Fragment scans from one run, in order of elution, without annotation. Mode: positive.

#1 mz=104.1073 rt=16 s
86.0604[9]|87.0440[14]|104.1074[100]

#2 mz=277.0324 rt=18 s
97.0301[12]|102.0618[14]|128.0702[8]|129.0777[12]|131.9700[7]
143.0120[13]|143.0314[9]|144.1070[13]|148.0433[16]|149.0208[18]
160.0983[7]|161.0819[11]|168.1044[11]|175.0231[8]|190.0720[7]
218.9852[11]|219.1334[6]|224.0941[7]|224.9686[11]|227.0202[10]
228.0538[9]|229.9766[15]|237.0244[6]|249.0021[5]|256.9796[9]
258.0858[8]|261.1104[11]|265.1436[11]|266.0305[14]|269.0037[5]
275.1595[6]|277.0359[100]

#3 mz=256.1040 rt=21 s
97.0263[7]|125.0255[5]|129.0185[31]|129.0570[14]|146.0555[6]
156.9862[4]|157.0129[22]|157.0453[10]|158.0574[7]|160.0030[3]
163.0394[5]|173.0379[3]|174.9834[5]|175.0649[31]|189.0575[2]
193.0161[5]|197.0144[3]|203.0561[100]|209.0003[4]|221.0677[17]
222.0671[9]|233.0135[5]|234.9820[6]|238.0869[8]|238.9666[5]

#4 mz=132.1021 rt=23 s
86.0965[100]|87.0442[9]|87.0988[11]|89.9410[5]|132.1035[67]

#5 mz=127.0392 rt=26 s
83.0508[6]|84.9604[15]|102.9702[5]|109.0293[6]|127.0408[100]

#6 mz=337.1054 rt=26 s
137.9827[7]|138.9837[9]|141.0197[7]|164.0635[7]|181.1479[5]
184.9879[8]|204.9701[6]|213.9798[12]|214.8759[7]|229.0861[10]
239.0556[7]|245.9812[7]|292.9860[8]|314.9617[9]|319.2847[8]
331.2175[8]|335.1147[7]|337.1087[100]

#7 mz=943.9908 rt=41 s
152.0427[10]|215.0269[10]|287.1906[6]|300.9587[13]|302.0907[7]
437.9496[8]|448.7815[7]|497.0668[7]|532.8489[7]|532.8940[7]
533.7115[8]|535.8914[5]|536.8594[6]|641.8394[15]|664.6829[8]
688.7861[10]|786.7227[8]|789.9802[7]|802.1558[9]|815.7515[13]
835.9895[12]|855.9523[13]|900.9367[6]|941.4980[7]|943.9921[100]

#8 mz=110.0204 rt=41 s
87.0053[100]|90.9471[10]|95.0141[20]|96.0080[34]|99.0142[55]
105.0161[19]|108.0232[19]|110.0213[18]

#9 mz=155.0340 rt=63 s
111.0467[12]|136.9562[7]|137.0255[100]|139.0056[9]|141.1614[10]
155.0358[51]

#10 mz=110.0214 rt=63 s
86.0079[13]|87.0055[100]|96.0097[44]|96.1134[7]|97.0110[13]
99.9475[7]|100.9358[9]

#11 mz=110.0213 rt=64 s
77.9965[8]|86.0063[26]|87.0055[100]|88.9527[8]|94.0169[8]
96.0097[75]|98.0144[8]|99.0151[19]|100.0111[13]|105.0148[7]
106.0138[11]|107.8813[4]|110.0197[15]

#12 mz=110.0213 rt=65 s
77.9995[9]|87.0045[100]|96.0098[52]|99.0128[20]|105.0163[11]
105.9983[6]|108.0209[14]|110.0219[10]

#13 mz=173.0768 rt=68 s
102.0530[8]|125.9810[3]|126.8267[6]|127.0725[100]|132.0016[8]
137.0273[4]|137.0606[8]|147.0087[5]|149.9394[8]|150.0157[14]
150.0717[12]|151.0503[7]|167.9508[4]|168.0184[8]|173.0769[12]

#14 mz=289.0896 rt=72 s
97.0997[12]|105.0278[9]|139.0544[16]|152.0581[11]|177.0031[11]
187.0359[13]|189.0069[10]|201.0837[10]|213.0389[17]|217.0620[7]
229.0884[25]|244.9320[9]|246.1119[12]|249.9413[7]|250.7253[12]
251.0647[11]|257.0624[10]|269.0736[7]|271.0887[8]|272.0780[6]
280.9218[10]|282.8867[10]|285.9260[12]|289.0873[100]

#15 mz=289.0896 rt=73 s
135.1153[13]|138.0609[7]|173.0434[7]|194.9420[10]|201.0081[8]
203.0522[6]|213.0802[7]|213.1514[7]|214.9912[4]|215.0191[12]
220.9396[7]|224.0445[15]|227.8902[7]|229.0850[19]|233.1180[7]
239.0112[7]|240.0731[6]|243.0371[11]|248.9050[7]|251.0716[16]
253.0549[8]|266.8959[7]|267.0486[15]|271.0729[8]|285.0068[8]
289.0892[100]

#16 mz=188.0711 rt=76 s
91.9547[10]|118.0637[27]|128.9403[7]|141.9617[13]|143.0647[13]
144.0672[8]|144.0886[8]|146.0599[33]|147.0603[7]|160.9751[5]
163.9455[16]|164.9380[5]|170.0573[9]|170.9636[7]|177.9687[5]
181.9512[16]|188.0730[100]

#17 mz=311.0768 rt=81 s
83.0495[28]|85.0279[11]|91.0583[26]|97.0309[13]|101.0457[9]
105.0333[100]|107.0504[10]|129.0166[7]|129.1002[22]|131.0506[9]
134.0373[8]|145.0306[15]|147.0468[8]|149.0601[7]|175.0169[8]
177.0562[8]|179.0620[11]|181.0557[9]|190.0692[9]|191.0711[36]
193.0888[9]|205.0871[8]|206.0859[11]|221.0784[13]|229.0885[21]
233.0792[7]|243.0647[8]|245.0509[9]|260.0502[11]|263.0378[9]
264.0574[10]|264.9405[10]|265.0630[9]|294.1016[8]|309.0537[13]
309.1413[7]

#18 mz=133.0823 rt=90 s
89.0829[50]|89.1070[91]|90.1105[34]|98.0617[48]|107.9364[29]
113.9614[21]|117.0331[64]|118.0390[47]|119.0472[33]|124.0744[43]
131.0278[40]|133.0790[100]

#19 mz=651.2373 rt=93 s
115.0830[6]|119.0340[11]|137.0617[8]|141.0747[6]|145.0308[14]
152.0742[12]|153.0748[11]|169.0614[6]|169.0951[15]|173.1310[6]
175.0699[7]|177.0552[36]|219.0739[6]|221.0858[7]|255.0415[6]
265.1118[6]|265.1561[20]|271.1013[8]|272.1057[16]|273.1256[10]
287.0522[8]|297.0591[7]|311.0828[7]|324.0861[10]|337.0566[45]
337.1101[48]|338.0492[12]|341.8804[6]|366.8904[8]|405.1695[9]
441.1980[8]|442.1852[10]|451.1327[9]|463.0216[6]|579.1196[8]
651.2401[100]

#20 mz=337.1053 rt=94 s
137.0252[8]|139.0750[9]|139.1100[9]|163.0331[7]|177.0506[15]
181.1215[7]|183.0700[8]|207.0635[6]|208.8783[6]|222.9054[5]
224.9112[8]|232.9776[4]|265.0047[8]|267.0154[9]|268.9887[7]
269.7842[6]|297.0253[10]|303.0663[10]|307.0714[9]|308.8334[5]
313.2043[9]|319.0464[6]|319.1221[7]|321.0999[4]|321.2542[3]
337.1049[100]

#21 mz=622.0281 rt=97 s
105.0334[3]|129.0238[3]|141.0913[3]|164.9640[4]|169.0972[3]
201.0179[3]|225.9295[6]|232.9170[3]|243.9403[6]|260.1217[4]
267.9415[4]|269.0831[4]|269.9386[6]|287.9469[3]|288.9291[4]
291.1805[4]|303.0213[3]|331.9563[4]|340.0466[4]|351.9449[3]
357.9950[4]|359.0585[3]|373.9646[5]|385.2083[4]|391.0630[3]
394.9740[3]|413.9708[4]|415.9525[3]|460.1441[4]|489.1087[4]
540.0037[8]|558.0206[4]|569.0890[4]|603.1365[5]|619.1909[4]
622.0304[100]

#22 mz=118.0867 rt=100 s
89.0387[10]|91.0568[8]|118.0853[100]

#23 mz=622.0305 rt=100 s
127.0430[4]|145.0191[3]|152.0707[4]|177.0534[7]|185.9463[4]
190.1053[5]|193.0454[4]|225.0405[3]|227.9324[4]|229.9272[3]
237.0070[3]|243.9426[4]|245.0661[3]|248.9137[8]|266.9421[3]
269.9380[6]|284.0695[3]|288.9388[3]|293.1357[4]|303.0983[3]
331.0137[4]|366.0601[6]|384.9072[4]|409.0939[5]|411.1887[6]
469.1315[5]|477.9931[4]|491.1281[4]|505.1342[3]|540.0053[13]
558.0060[5]|561.1231[5]|601.1350[5]|603.0996[3]|619.1663[4]
622.0292[100]

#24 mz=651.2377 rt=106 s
106.0717[6]|134.0387[6]|152.0695[11]|153.0562[6]|169.0975[41]
175.0390[9]|187.0665[7]|209.0619[6]|229.0676[5]|233.0976[6]
246.0992[6]|254.9607[6]|264.0942[6]|272.0993[6]|288.1155[5]
320.0949[7]|330.4113[7]|337.1021[22]|347.0913[7]|351.0864[18]
353.1269[7]|356.9624[5]|385.1653[5]|398.0501[5]|439.1864[6]
441.2011[8]|442.2082[6]|475.0899[7]|478.9981[5]|502.1732[7]
513.1564[7]|520.1800[8]|535.6603[5]|544.0892[6]|636.8359[6]
651.2382[100]

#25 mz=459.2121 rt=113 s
86.0280[7]|98.0586[7]|99.0441[7]|110.0228[10]|128.0329[6]
145.0882[6]|149.0623[6]|152.0722[43]|169.0640[7]|169.0978[33]
170.0828[7]|175.0806[8]|187.1018[12]|197.0593[10]|206.0229[7]
207.0654[6]|213.0835[16]|216.0980[6]|233.0797[6]|248.0568[6]
271.0441[10]|272.1058[12]|278.0515[6]|293.0836[8]|295.1360[8]
326.1111[9]|332.0517[8]|354.1084[7]|374.0423[6]|379.0342[7]
380.1059[7]|413.1720[14]|441.4417[6]|442.2053[10]|457.1783[18]
459.2109[100]

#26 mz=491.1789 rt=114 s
119.0870[4]|130.0557[7]|138.1022[7]|145.0294[4]|147.0453[13]
147.1116[5]|148.0497[11]|151.0811[7]|167.1107[7]|173.9553[6]
175.0428[9]|176.0218[4]|179.0735[6]|183.0389[5]|191.0759[5]
195.0617[4]|207.0664[100]|208.0686[17]|209.0743[7]|219.1712[6]
261.0802[5]|271.0114[4]|283.0825[6]|285.0665[6]|292.1141[9]
298.1034[4]|351.1171[6]|369.0513[4]|369.2599[5]|370.1186[7]
453.9818[6]|472.9849[7]|476.1763[8]|488.2244[14]|489.1219[5]
489.2065[6]

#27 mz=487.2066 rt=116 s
89.0122[10]|115.9813[8]|143.0158[8]|145.0506[17]|147.0439[27]
160.0779[25]|161.0802[10]|169.0446[8]|175.9729[14]|178.0587[10]
184.9964[11]|188.0157[12]|193.0341[10]|219.0204[9]|238.1188[8]
261.0893[11]|265.0407[9]|266.0621[8]|267.0419[8]|273.0727[7]
280.0902[11]|281.0661[9]|290.0795[8]|311.0880[8]|322.0773[7]
330.0433[8]|348.0563[8]|401.7756[13]|431.0248[10]|434.0442[13]
437.2292[10]|467.1671[8]|469.1711[8]|480.1134[17]|485.1649[18]
487.2040[100]

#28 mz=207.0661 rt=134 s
80.9480[8]|143.9974[12]|147.0447[16]|175.0422[29]|176.0287[8]
179.0673[8]|207.0670[100]

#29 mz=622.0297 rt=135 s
98.0213[3]|127.0419[3]|128.0519[3]|176.1247[4]|193.9818[4]
201.0556[5]|207.0649[11]|246.9241[4]|251.9622[3]|260.0986[3]
287.9465[5]|291.9459[4]|305.1421[3]|313.0680[8]|329.9620[5]
331.9537[8]|337.1094[4]|369.1129[4]|373.1875[4]|413.9878[5]
455.9826[7]|475.9836[3]|477.9807[5]|478.5690[4]|487.1161[4]
507.1324[3]|533.5217[4]|538.1022[5]|540.0008[9]|558.0196[6]
591.1504[3]|611.5790[4]|619.1150[5]|619.1649[13]|619.6694[5]
622.0292[100]

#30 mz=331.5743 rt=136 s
82.8782[8]|105.0353[9]|119.0464[6]|133.0567[3]|144.9557[4]
149.0599[100]|150.0428[7]|150.0624[11]|161.0959[9]|197.9801[6]
203.9834[6]|208.0629[4]|220.1277[4]|224.9859[4]|230.0898[6]
230.9541[5]|235.0110[9]|253.0295[11]|273.9967[6]|277.0119[4]
295.0649[4]|309.0599[3]|309.8088[3]|313.0526[6]|314.0831[4]
319.0538[39]

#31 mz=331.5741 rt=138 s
105.0271[13]|121.0679[10]|126.0548[10]|140.9832[8]|149.0609[100]
150.0629[9]|151.0402[23]|153.0107[7]|175.0396[10]|191.1022[7]
204.9750[4]|220.0169[12]|228.0094[14]|237.0319[8]|253.0308[13]
265.9826[4]|267.1164[7]|279.0295[4]|295.0610[16]|303.0551[7]
309.0728[6]|312.0785[6]|313.0033[5]|313.0741[8]|319.0424[23]
320.0571[9]|322.3573[8]|330.0717[10]

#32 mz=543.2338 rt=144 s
85.0281[2]|137.0619[2]|145.0286[4]|145.0781[2]|146.0571[2]
160.0800[12]|175.0376[4]|175.0753[5]|176.0774[2]|177.0533[7]
184.0812[2]|194.0382[2]|205.1322[3]|207.0650[4]|247.1336[3]
294.1165[2]|318.1179[4]|321.0949[2]|336.1344[10]|339.1255[2]
346.1245[2]|354.8846[2]|367.1853[4]|395.4831[4]|411.0450[2]
437.1082[2]|442.4900[2]|442.8896[2]|455.9902[2]|474.9714[2]
498.4867[4]|506.6847[3]|507.4983[2]|512.0061[2]|522.6260[2]
543.2327[100]

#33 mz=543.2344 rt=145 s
134.0364[5]|135.1217[4]|145.0272[4]|160.0763[4]|175.0750[11]
177.0578[11]|207.0672[10]|212.9919[5]|214.9874[4]|219.9879[4]
274.0883[4]|307.0669[3]|321.0473[3]|326.0250[4]|331.2343[4]
336.1269[7]|357.1255[4]|358.6613[4]|392.0327[3]|392.8790[5]
397.8920[4]|418.0565[5]|432.0626[4]|457.2467[4]|474.1170[4]
480.1884[4]|490.2454[5]|497.1531[7]|498.4972[22]|499.7793[4]
507.4717[5]|507.5027[7]|521.1019[4]|526.5057[4]|541.2271[11]
543.2327[100]

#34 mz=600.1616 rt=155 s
85.0281[37]|119.0471[12]|135.1158[12]|147.0429[11]|147.0656[13]
164.9832[18]|185.0124[12]|207.0654[19]|215.0110[12]|220.0282[12]
228.9508[15]|246.0492[13]|273.0796[81]|288.0579[19]|307.1021[11]
331.0979[28]|365.0548[13]|374.9768[13]|397.1273[19]|401.1203[22]
420.1195[12]|425.0309[12]|433.0725[12]|433.1965[13]|435.1353[23]
446.0093[12]|446.0950[42]|457.1194[19]|491.0803[11]|492.0631[11]
524.3085[19]|561.1496[14]|592.4890[18]|597.2068[19]|598.5842[12]
600.1591[100]

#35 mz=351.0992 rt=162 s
85.0291[19]|112.9916[9]|119.0489[9]|129.0534[22]|152.9877[6]
153.0179[21]|161.0146[12]|203.0286[10]|219.0192[10]|225.0152[6]
237.0025[7]|246.0509[20]|255.0604[6]|259.0523[6]|271.0598[34]
273.0732[33]|274.0718[7]|285.0468[7]|291.0466[7]|301.0726[6]
309.0672[10]|310.0697[100]|311.0261[10]|311.0739[8]|318.0636[10]
319.0775[24]|320.0683[10]|323.0115[8]|323.0473[7]|327.0714[7]
328.0819[31]|329.0307[10]|329.0827[8]|337.0885[8]|340.0860[14]
347.0456[58]

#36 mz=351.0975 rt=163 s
85.0286[23]|129.0542[13]|147.0690[23]|153.0209[41]|161.0046[11]
182.0222[11]|185.0153[16]|186.0094[12]|189.0123[12]|201.0103[12]
225.0074[11]|237.0283[21]|240.9981[12]|246.0438[21]|250.0503[26]
252.9924[14]|255.0576[17]|259.0504[13]|271.0636[100]|273.0761[37]
274.0723[24]|287.0413[11]|290.0608[12]|301.0630[17]|305.0383[18]
310.0732[85]|311.0250[12]|312.8936[17]|318.0663[14]|319.0810[45]
323.1252[11]|328.0226[20]|328.0814[46]|329.0421[33]|329.0862[43]
347.0436[33]

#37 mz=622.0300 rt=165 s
130.0676[3]|160.1225[4]|170.1516[5]|175.1540[3]|180.0824[3]
201.0536[5]|207.0708[3]|215.1002[4]|232.9825[3]|246.9878[3]
269.9373[4]|270.9294[3]|271.0590[10]|308.9461[3]|325.1122[3]
329.9572[6]|330.1522[3]|331.9499[6]|351.9766[4]|355.1166[6]
363.0373[5]|376.2128[4]|391.9767[4]|396.1464[3]|413.9654[3]
434.6523[3]|455.9871[7]|464.1086[5]|505.0708[3]|517.1605[4]
529.1591[3]|531.1522[4]|540.0079[11]|558.0305[3]|579.1644[5]
622.0275[100]

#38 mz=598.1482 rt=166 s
85.0289[3]|127.0443[3]|133.0681[2]|153.0203[3]|207.0695[3]
269.7455[3]|271.0609[100]|272.0653[16]|273.0398[3]|273.0750[8]
287.0587[4]|293.0481[3]|309.0102[5]|313.0708[4]|327.0255[8]
328.0232[4]|331.1032[5]|343.0837[6]|345.0299[20]|346.0249[4]
349.0155[2]|363.0396[29]|364.0195[2]|364.0536[3]|369.0342[2]
445.1155[3]|463.1239[7]|464.1329[5]|471.0672[2]|489.0661[4]
579.1724[25]|580.1483[5]|581.1912[3]|595.1334[3]|595.1734[7]
598.1476[3]

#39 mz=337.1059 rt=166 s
119.0554[8]|146.9948[10]|177.0554[18]|185.0137[7]|203.0273[6]
211.9880[4]|219.0146[10]|236.0287[8]|251.0731[6]|271.0635[22]
272.0661[11]|277.0950[6]|290.0062[8]|301.1827[7]|327.0189[14]
327.0732[17]|337.1028[100]

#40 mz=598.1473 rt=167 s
85.0264[6]|86.0328[4]|127.0425[3]|129.0556[3]|139.0461[4]
147.0673[5]|160.0789[5]|204.0620[3]|207.0695[3]|211.0927[3]
268.1212[3]|271.0612[100]|272.0640[27]|273.0756[8]|279.0531[3]
281.1326[3]|302.0745[8]|309.0087[8]|327.0150[10]|328.0208[4]
331.0993[3]|345.0358[27]|346.0320[10]|363.0410[16]|364.0500[8]
381.0352[3]|463.1118[3]|469.1376[4]|471.0521[6]|489.0737[4]
556.1595[3]|573.2025[3]|579.1756[23]|580.1760[11]|587.1083[3]
595.1820[7]

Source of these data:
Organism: Citrus sinensis
Instrument: maXis 4G
Preparation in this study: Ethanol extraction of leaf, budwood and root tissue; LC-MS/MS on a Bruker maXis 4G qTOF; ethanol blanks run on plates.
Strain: Ruby Red scion
Genotype: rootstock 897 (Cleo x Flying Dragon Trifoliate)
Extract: ethanol
Setting: orchard grove
Health: Sick
Material: Leaf
Disease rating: 4
Study: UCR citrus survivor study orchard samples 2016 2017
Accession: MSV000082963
